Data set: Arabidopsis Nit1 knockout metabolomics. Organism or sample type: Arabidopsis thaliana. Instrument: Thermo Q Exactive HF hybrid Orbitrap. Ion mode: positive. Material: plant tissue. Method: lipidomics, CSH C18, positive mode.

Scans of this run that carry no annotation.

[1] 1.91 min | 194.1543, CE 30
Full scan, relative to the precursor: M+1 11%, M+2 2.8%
98.060 = 1
104.071 = 2
135.044 = 4
194.154 = 100

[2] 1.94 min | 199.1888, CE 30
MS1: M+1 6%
74.097 = 1
199.189 = 100

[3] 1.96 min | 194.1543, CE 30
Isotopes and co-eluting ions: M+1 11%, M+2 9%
98.060 = 1
104.071 = 2
129.073 = 1
135.044 = 4
194.154 = 100

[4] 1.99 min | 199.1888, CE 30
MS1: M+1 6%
74.097 = 1
80.948 = 1
100.076 = 1
199.189 = 100

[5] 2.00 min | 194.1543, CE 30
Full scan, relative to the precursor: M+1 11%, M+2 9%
98.060 = 1
104.071 = 2
135.044 = 5
194.154 = 100

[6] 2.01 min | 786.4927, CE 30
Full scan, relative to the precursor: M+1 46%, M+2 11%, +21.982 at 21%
277.180 = 8
306.280 = 100
351.217 = 4
383.243 = 5

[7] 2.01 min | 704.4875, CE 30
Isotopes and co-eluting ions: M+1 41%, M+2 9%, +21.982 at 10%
86.097 = 9
125.000 = 4
184.074 = 100
704.488 = 8

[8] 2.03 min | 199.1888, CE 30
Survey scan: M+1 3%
74.097 = 2
100.076 = 1
199.189 = 100

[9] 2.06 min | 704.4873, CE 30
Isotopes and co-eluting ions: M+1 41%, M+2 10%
86.097 = 8
184.074 = 100
704.487 = 11

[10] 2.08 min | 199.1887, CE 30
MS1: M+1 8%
74.096 = 1
80.948 = 1
100.076 = 1
199.189 = 100

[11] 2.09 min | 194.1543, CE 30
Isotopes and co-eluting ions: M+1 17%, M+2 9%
98.060 = 1
104.071 = 2
135.044 = 4
194.154 = 100

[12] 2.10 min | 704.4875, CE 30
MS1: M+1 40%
86.097 = 8
184.074 = 100
704.488 = 12

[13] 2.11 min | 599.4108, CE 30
95.086 = 17
97.065 = 17
107.086 = 18
119.086 = 19
121.101 = 21
133.102 = 17
145.102 = 25
157.101 = 21
165.091 = 41
181.122 = 28
203.144 = 15
221.154 = 100
299.201 = 15
599.411 = 93

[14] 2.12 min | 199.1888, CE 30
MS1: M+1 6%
74.097 = 2
100.076 = 1
199.189 = 100

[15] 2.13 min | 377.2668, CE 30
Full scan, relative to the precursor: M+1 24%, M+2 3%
219.165 = 1
377.267 = 100

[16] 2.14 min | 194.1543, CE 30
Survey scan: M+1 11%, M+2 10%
98.060 = 1
104.071 = 3
135.044 = 4
194.154 = 100

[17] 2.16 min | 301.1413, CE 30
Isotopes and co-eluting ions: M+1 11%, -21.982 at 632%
106.065 = 3
134.918 = 1
219.170 = 1
283.137 = 1
301.144 = 100

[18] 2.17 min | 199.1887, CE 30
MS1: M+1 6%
74.096 = 1
83.086 = 1
199.189 = 100

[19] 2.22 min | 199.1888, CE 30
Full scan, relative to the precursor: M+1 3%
74.096 = 1
199.189 = 100

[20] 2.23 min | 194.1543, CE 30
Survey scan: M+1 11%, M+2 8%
98.060 = 1
104.071 = 4
129.073 = 2
135.044 = 5
194.154 = 100

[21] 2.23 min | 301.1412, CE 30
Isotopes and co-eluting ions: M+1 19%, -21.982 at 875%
74.916 = 1
90.031 = 1
106.066 = 1
133.137 = 1
219.154 = 1
226.088 = 1
264.827 = 1
301.144 = 100

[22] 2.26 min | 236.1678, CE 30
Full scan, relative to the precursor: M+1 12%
104.071 = 100
133.104 = 15
135.084 = 11
141.001 = 11
171.120 = 21
219.048 = 38
236.168 = 48

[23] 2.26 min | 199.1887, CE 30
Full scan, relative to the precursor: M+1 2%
74.097 = 1
100.076 = 1
199.189 = 100

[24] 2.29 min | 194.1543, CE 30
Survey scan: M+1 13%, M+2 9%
98.060 = 1
104.071 = 3
129.073 = 1
135.044 = 4
194.154 = 100

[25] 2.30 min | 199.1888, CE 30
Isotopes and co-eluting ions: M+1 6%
74.096 = 1
199.189 = 100

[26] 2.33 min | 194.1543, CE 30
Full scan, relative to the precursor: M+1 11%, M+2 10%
98.060 = 1
104.071 = 2
129.073 = 1
135.044 = 4
194.154 = 100

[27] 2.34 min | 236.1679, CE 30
104.071 = 100
133.104 = 10
141.001 = 4
171.120 = 22
219.048 = 34
236.168 = 40

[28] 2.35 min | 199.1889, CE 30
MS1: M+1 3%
74.096 = 1
199.189 = 100

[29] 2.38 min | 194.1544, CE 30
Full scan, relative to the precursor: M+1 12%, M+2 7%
98.060 = 1
104.071 = 3
129.074 = 1
135.044 = 5
194.154 = 100

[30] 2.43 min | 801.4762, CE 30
86.097 = 9
125.000 = 5
184.074 = 100
185.077 = 14
491.262 = 8
801.482 = 53

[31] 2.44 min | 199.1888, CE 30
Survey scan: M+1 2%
74.097 = 2
100.076 = 1
199.189 = 100

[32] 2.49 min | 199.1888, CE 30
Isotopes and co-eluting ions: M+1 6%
74.097 = 1
199.189 = 100

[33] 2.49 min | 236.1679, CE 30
104.071 = 100
133.104 = 14
135.084 = 8
141.001 = 11
171.120 = 19
219.048 = 48
236.168 = 45

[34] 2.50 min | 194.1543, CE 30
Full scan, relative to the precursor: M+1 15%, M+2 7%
98.060 = 1
104.071 = 2
129.073 = 1
135.044 = 5
194.154 = 100

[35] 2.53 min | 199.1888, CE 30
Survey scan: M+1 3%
74.097 = 2
199.189 = 100

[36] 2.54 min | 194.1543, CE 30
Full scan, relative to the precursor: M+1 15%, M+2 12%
98.060 = 1
104.071 = 2
129.073 = 1
135.044 = 4
194.154 = 100

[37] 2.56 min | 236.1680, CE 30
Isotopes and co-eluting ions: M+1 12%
104.071 = 100
133.105 = 15
135.084 = 8
141.001 = 5
171.120 = 20
219.048 = 32
236.168 = 41

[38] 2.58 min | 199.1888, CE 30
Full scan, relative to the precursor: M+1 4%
74.097 = 1
199.189 = 100

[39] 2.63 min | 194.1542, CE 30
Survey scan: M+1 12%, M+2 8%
98.060 = 2
104.071 = 3
129.073 = 2
135.044 = 4
194.154 = 100

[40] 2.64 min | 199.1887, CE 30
74.097 = 1
100.076 = 1
199.189 = 100

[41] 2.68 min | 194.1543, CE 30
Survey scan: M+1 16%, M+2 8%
98.060 = 2
104.071 = 2
135.044 = 4
194.154 = 100

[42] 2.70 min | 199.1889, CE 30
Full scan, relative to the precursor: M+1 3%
74.096 = 2
80.948 = 1
199.189 = 100

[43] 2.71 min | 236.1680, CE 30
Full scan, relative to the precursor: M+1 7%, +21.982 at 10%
104.071 = 100
133.104 = 13
135.083 = 11
141.001 = 14
171.120 = 21
219.048 = 41
236.168 = 52

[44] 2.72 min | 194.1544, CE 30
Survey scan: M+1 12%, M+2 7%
98.060 = 2
104.071 = 2
129.073 = 1
135.044 = 4
194.154 = 100

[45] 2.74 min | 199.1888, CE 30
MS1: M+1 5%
74.097 = 1
199.189 = 100

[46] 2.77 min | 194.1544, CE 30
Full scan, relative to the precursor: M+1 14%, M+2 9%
98.060 = 1
104.071 = 5
129.073 = 2
135.044 = 5
194.154 = 100

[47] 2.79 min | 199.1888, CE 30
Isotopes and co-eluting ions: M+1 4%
74.096 = 2
80.948 = 1
100.076 = 1
199.189 = 100

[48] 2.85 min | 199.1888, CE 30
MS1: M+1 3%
74.097 = 1
100.076 = 1
199.189 = 100

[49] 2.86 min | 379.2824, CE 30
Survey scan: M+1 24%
214.866 = 2
379.282 = 100

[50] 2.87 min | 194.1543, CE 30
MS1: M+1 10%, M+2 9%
98.060 = 1
104.071 = 3
129.073 = 2
135.044 = 5
194.154 = 100

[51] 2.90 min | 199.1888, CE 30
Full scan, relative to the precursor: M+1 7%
74.096 = 2
100.076 = 1
199.189 = 100

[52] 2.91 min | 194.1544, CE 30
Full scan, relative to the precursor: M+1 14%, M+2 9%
98.060 = 1
104.071 = 3
129.073 = 1
135.044 = 4
194.154 = 100

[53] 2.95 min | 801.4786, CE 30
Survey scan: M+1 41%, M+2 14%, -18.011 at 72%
198.975 = 14
425.180 = 5
465.211 = 7
491.262 = 42
551.285 = 5
675.373 = 60
715.404 = 100
755.436 = 38
783.465 = 21
801.470 = 98

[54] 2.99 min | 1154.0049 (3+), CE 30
86.097 = 78
120.081 = 25
176.038 = 18
261.127 = 21
289.122 = 24
308.161 = 18
354.148 = 27
372.159 = 100
373.162 = 20
390.170 = 43
485.243 = 52
604.300 = 19
1304.298 = 18
1479.868 = 18

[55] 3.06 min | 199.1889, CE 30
74.096 = 1
199.189 = 100

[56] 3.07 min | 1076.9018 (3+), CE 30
86.097 = 68
176.038 = 24
291.065 = 70
358.143 = 21
376.153 = 61
404.149 = 100
405.152 = 20
489.278 = 54
503.217 = 48
572.238 = 22
675.358 = 47
685.322 = 29
774.411 = 45
873.494 = 28

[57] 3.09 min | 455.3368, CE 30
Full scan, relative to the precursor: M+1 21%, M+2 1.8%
113.838 = 1
455.335 = 100

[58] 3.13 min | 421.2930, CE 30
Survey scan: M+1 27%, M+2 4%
339.291 = 1
421.293 = 100

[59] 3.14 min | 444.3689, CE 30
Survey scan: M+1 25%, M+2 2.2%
204.076 = 88
212.777 = 92
318.245 = 82
444.365 = 100

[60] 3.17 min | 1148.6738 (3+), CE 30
86.097 = 73
273.127 = 32
356.164 = 100
374.175 = 47
469.248 = 65
487.259 = 28
588.306 = 25
639.318 = 22
1230.760 = 38
1231.261 = 28
1304.292 = 42
1304.794 = 31
1479.861 = 27
1480.361 = 25

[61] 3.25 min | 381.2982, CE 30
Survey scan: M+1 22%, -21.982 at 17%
95.320 = 1
381.298 = 100

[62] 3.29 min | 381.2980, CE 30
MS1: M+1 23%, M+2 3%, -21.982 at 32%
381.298 = 100

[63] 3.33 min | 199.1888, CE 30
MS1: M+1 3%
74.097 = 1
199.189 = 100

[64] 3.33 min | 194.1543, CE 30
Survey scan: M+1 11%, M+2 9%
98.060 = 1
104.071 = 3
129.073 = 2
135.044 = 3
194.154 = 100

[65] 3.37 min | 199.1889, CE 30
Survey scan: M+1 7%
74.097 = 2
100.076 = 1
199.189 = 100

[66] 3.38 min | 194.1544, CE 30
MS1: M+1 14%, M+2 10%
98.060 = 1
104.071 = 3
129.073 = 1
135.044 = 3
194.154 = 100

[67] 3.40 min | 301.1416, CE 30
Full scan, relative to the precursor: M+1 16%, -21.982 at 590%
106.065 = 1
301.142 = 100

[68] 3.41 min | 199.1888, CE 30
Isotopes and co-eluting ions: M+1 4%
74.096 = 2
199.189 = 100

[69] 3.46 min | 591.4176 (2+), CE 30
147.847 = 1
147.862 = 1
591.418 = 100

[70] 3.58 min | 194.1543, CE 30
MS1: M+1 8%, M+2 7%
98.060 = 1
104.071 = 5
129.074 = 2
135.044 = 3
194.154 = 100

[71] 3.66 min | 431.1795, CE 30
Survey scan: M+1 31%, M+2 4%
184.073 = 2
415.148 = 1
416.156 = 2
431.179 = 100

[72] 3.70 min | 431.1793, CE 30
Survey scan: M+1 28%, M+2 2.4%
95.086 = 1
184.074 = 3
395.362 = 1
413.370 = 1
415.152 = 1
416.155 = 1
431.179 = 100

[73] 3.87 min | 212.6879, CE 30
79.056 = 22
79.910 = 21
121.101 = 29
171.117 = 100

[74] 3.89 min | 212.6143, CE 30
144.052 = 63
157.101 = 83
171.117 = 100

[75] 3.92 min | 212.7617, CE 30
83.527 = 93
129.933 = 100
179.454 = 100

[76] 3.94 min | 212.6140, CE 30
119.716 = 20
123.700 = 25
141.001 = 100
151.547 = 22
199.177 = 22

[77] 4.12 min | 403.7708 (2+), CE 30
79.054 = 7
81.070 = 12
93.070 = 13
95.086 = 11
107.086 = 8
121.101 = 8
179.143 = 15
247.206 = 9
261.222 = 24
331.264 = 21
333.261 = 100
333.763 = 27
349.275 = 39
405.300 = 22

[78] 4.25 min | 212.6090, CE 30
141.000 = 100
208.116 = 55

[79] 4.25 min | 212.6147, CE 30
71.974 = 24
95.049 = 36
139.139 = 22
141.001 = 100

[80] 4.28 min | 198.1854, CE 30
198.143 = 1
198.186 = 100

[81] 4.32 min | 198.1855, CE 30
198.186 = 100

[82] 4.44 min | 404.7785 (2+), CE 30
81.070 = 11
95.086 = 10
109.101 = 4
166.135 = 4
179.143 = 9
203.155 = 4
247.206 = 5
261.221 = 15
331.264 = 16
334.269 = 100
334.770 = 25
349.275 = 29

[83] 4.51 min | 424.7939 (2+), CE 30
86.097 = 9
184.074 = 100
331.264 = 9
387.290 = 9
424.794 = 8
665.515 = 10

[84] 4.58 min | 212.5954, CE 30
79.949 = 15
95.049 = 56
141.000 = 100
156.931 = 14
193.780 = 16

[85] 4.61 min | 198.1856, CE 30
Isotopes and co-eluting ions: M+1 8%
83.086 = 1
97.101 = 1
198.186 = 100

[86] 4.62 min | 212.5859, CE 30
105.045 = 14
110.862 = 13
141.000 = 100

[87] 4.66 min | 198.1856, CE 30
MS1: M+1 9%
83.086 = 1
97.101 = 1
198.186 = 100

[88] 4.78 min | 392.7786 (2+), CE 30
71.086 = 9
85.101 = 6
95.086 = 8
149.024 = 10
150.027 = 5
179.143 = 9
203.154 = 6
247.206 = 6
261.222 = 16
322.269 = 100
322.771 = 21
331.264 = 14
349.274 = 25
405.300 = 18

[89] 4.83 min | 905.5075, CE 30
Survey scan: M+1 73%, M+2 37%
495.166 = 5
541.209 = 11
569.204 = 100
597.198 = 18
628.217 = 13
629.225 = 32

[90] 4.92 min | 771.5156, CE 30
81.070 = 5
86.097 = 8
95.086 = 5
125.000 = 4
184.074 = 98
185.077 = 13
195.003 = 100
311.258 = 5
574.491 = 4
577.520 = 10
599.502 = 5
771.512 = 23

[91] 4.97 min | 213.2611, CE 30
84.986 = 18
141.000 = 100
158.028 = 28
